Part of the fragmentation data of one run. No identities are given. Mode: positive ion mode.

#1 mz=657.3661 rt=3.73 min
m/z (Th)	Abundance
656.339	163
657.365	10000

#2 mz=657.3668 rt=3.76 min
m/z (Th)	Abundance
657.366	10000

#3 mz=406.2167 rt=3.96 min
m/z (Th)	Abundance
403.708	541
406.215	10000

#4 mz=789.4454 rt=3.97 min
m/z (Th)	Abundance
789.444	10000

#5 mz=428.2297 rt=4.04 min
m/z (Th)	Abundance
177.113	789
428.229	10000

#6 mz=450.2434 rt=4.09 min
m/z (Th)	Abundance
133.085	303
166.089	290
196.086	333
218.099	352
233.067	456
277.088	320
447.241	596
447.732	601
448.230	408
450.242	10000

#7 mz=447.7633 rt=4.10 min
m/z (Th)	Abundance
133.087	7705
177.110	9879
233.067	10000

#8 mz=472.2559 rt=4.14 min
m/z (Th)	Abundance
144.075	419
177.109	466
221.135	259
447.723	230
469.247	224
469.754	427
470.250	253
472.255	10000

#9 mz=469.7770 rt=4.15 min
m/z (Th)	Abundance
133.085	8113
144.075	10000
163.027	3685
166.087	5314
177.109	8914
196.080	3856
221.138	4486
233.070	3914
251.080	4913
262.129	3685
419.229	3542

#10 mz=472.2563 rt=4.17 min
m/z (Th)	Abundance
133.083	420
144.076	467
469.748	504
472.256	10000

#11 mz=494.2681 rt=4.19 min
m/z (Th)	Abundance
133.086	251
177.110	238
218.096	249
469.249	271
491.258	441
491.761	706
494.268	10000

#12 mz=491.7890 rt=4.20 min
m/z (Th)	Abundance
133.085	5789
144.074	5518
166.087	8196
177.111	10000
306.155	3196
321.121	4016
490.233	3196

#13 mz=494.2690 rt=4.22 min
m/z (Th)	Abundance
144.076	257
166.091	286
221.138	363
491.256	348
491.757	339
492.264	363
494.269	10000

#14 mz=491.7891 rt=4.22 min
m/z (Th)	Abundance
133.086	10000
144.077	9461
166.087	9850
277.094	8538

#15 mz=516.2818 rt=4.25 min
m/z (Th)	Abundance
133.089	231
144.075	224
166.088	166
177.113	343
188.097	179
221.134	166
513.275	360
513.773	656
514.769	151
516.282	10000

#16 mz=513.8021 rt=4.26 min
m/z (Th)	Abundance
133.085	10000
144.078	7025
177.112	5217
221.141	6075
240.111	3467

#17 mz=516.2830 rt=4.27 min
m/z (Th)	Abundance
177.114	356
240.112	280
513.274	669
513.772	804
514.264	345
516.281	10000

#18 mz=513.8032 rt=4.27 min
m/z (Th)	Abundance
133.085	8018
144.077	10000
166.089	5811
277.096	4819

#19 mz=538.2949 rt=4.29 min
m/z (Th)	Abundance
133.085	393
144.075	274
177.111	340
535.293	132
535.782	270
536.284	259
538.295	10000

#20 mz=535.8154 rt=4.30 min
m/z (Th)	Abundance
133.087	10000
144.077	8133
166.092	3829
177.112	4620
210.117	4397
221.139	4271
240.111	3671
262.125	4082
513.769	3353
534.274	5158

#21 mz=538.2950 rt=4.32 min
m/z (Th)	Abundance
133.085	339
144.078	242
177.111	410
535.785	320
536.290	341
538.295	10000

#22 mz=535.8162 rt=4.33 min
m/z (Th)	Abundance
144.075	10000
177.109	6609

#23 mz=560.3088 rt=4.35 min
m/z (Th)	Abundance
133.088	217
144.077	246
166.087	119
177.111	123
222.142	121
557.293	240
557.806	524
558.295	275
560.309	10000

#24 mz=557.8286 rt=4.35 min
m/z (Th)	Abundance
133.086	10000
144.076	5676
166.087	6224
177.113	3514
210.112	3457
221.135	4900
233.069	4090
375.196	3169

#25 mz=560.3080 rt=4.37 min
m/z (Th)	Abundance
133.087	478
177.113	359
188.103	352
557.812	442
560.307	10000

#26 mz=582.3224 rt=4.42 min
m/z (Th)	Abundance
102.068	453
133.085	681
177.110	620
579.816	443
580.309	660
582.322	10000

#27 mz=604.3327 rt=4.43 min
m/z (Th)	Abundance
133.086	239
144.078	208
166.090	163
177.111	113
265.164	102
596.328	107
601.328	185
601.836	143
602.327	127
604.335	10000

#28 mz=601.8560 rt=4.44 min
m/z (Th)	Abundance
133.086	10000
144.077	6431
166.087	5381
177.112	7778
188.100	4846

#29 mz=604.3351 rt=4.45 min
m/z (Th)	Abundance
133.090	426
144.075	283
177.110	301
601.336	233
601.825	199
602.325	226
604.334	10000

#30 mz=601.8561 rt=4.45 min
m/z (Th)	Abundance
133.084	6602
144.077	6887
166.087	7544
177.111	10000

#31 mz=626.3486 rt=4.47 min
m/z (Th)	Abundance
133.086	160
144.075	382
166.088	262
177.110	296
188.100	187
221.138	142
623.342	286
623.841	250
624.339	269
626.348	10000

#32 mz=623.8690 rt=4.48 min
m/z (Th)	Abundance
133.087	10000
144.076	9854
166.088	7465
177.111	9804

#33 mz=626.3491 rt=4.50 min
m/z (Th)	Abundance
133.085	1033
144.077	580
175.095	329
177.111	876
626.346	10000

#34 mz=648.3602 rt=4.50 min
m/z (Th)	Abundance
133.088	412
144.076	259
166.089	239
177.111	216
188.101	197
210.113	206
375.205	145
645.360	182
645.854	312
646.366	267
648.361	10000

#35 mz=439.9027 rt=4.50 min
m/z (Th)	Abundance
144.075	3586
177.112	2927
189.041	4023
196.086	2112
218.094	2949
233.068	4084
277.097	2590
437.895	10000
438.231	4104
439.900	9883

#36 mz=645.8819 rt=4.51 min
m/z (Th)	Abundance
133.086	6011
144.076	10000
166.089	6157
177.111	2520
188.100	3167
221.135	2991
232.127	1841

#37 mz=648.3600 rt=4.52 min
m/z (Th)	Abundance
133.086	434
144.075	322
177.110	500
648.362	10000

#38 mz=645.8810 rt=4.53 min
m/z (Th)	Abundance
133.084	10000
144.074	9609
166.093	8169

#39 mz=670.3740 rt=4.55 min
m/z (Th)	Abundance
133.084	347
144.075	389
166.091	343
188.104	402
667.371	450
668.370	231
670.373	10000

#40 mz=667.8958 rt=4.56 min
m/z (Th)	Abundance
133.087	10000
144.075	9072
166.089	8833
177.112	6289

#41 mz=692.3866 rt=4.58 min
m/z (Th)	Abundance
133.084	397
144.076	498
166.088	269
689.881	641
692.384	10000

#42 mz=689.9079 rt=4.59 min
m/z (Th)	Abundance
133.087	10000
144.079	8970
177.110	6152

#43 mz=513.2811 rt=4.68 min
m/z (Th)	Abundance
133.087	1584
144.077	1035
166.089	738
177.113	914
188.101	992
189.043	1277
221.138	853
233.069	1422
277.093	1337
321.118	871
511.279	3152
511.606	2952
513.277	10000

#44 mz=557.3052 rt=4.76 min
m/z (Th)	Abundance
133.083	775
144.077	2736
188.101	829
232.123	596
233.072	581
284.130	819
555.300	2588
555.638	3331
557.306	10000

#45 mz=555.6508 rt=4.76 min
m/z (Th)	Abundance
133.085	4001
144.076	10000
166.091	5392
177.112	6836
188.100	3418
210.114	2862
221.133	2709
233.065	3544
277.100	3265

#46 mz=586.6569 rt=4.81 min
m/z (Th)	Abundance
133.086	1014
144.078	1324
166.084	1222
177.111	1165
188.101	546
232.128	536
277.095	589
569.962	643
584.649	2469
584.988	2242
586.656	10000

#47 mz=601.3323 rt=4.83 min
m/z (Th)	Abundance
133.084	725
144.075	934
166.092	674
177.110	1136
188.103	597
210.116	454
232.123	667
599.331	2517
599.660	1823
601.332	10000

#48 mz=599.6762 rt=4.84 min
m/z (Th)	Abundance
133.085	6313
144.076	10000
166.086	5283
177.112	8438
188.104	5220
232.129	5093
254.146	3313
507.259	3687
599.671	8062

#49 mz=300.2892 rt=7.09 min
m/z (Th)	Abundance
104.071	1176
300.289	10000

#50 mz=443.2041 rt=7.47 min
m/z (Th)	Abundance
142.938	1820
144.931	184
195.061	194
363.246	1113
419.166	249
437.182	252
443.203	10000

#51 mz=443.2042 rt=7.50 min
m/z (Th)	Abundance
142.938	2354
175.055	384
363.247	590
365.137	1033
370.195	463
419.171	415
443.204	10000

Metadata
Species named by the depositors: Homo sapiens
MS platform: maXis
Health: no asthma
Material: child mattress dust
Study: Mattress Dust
Keywords: asthma
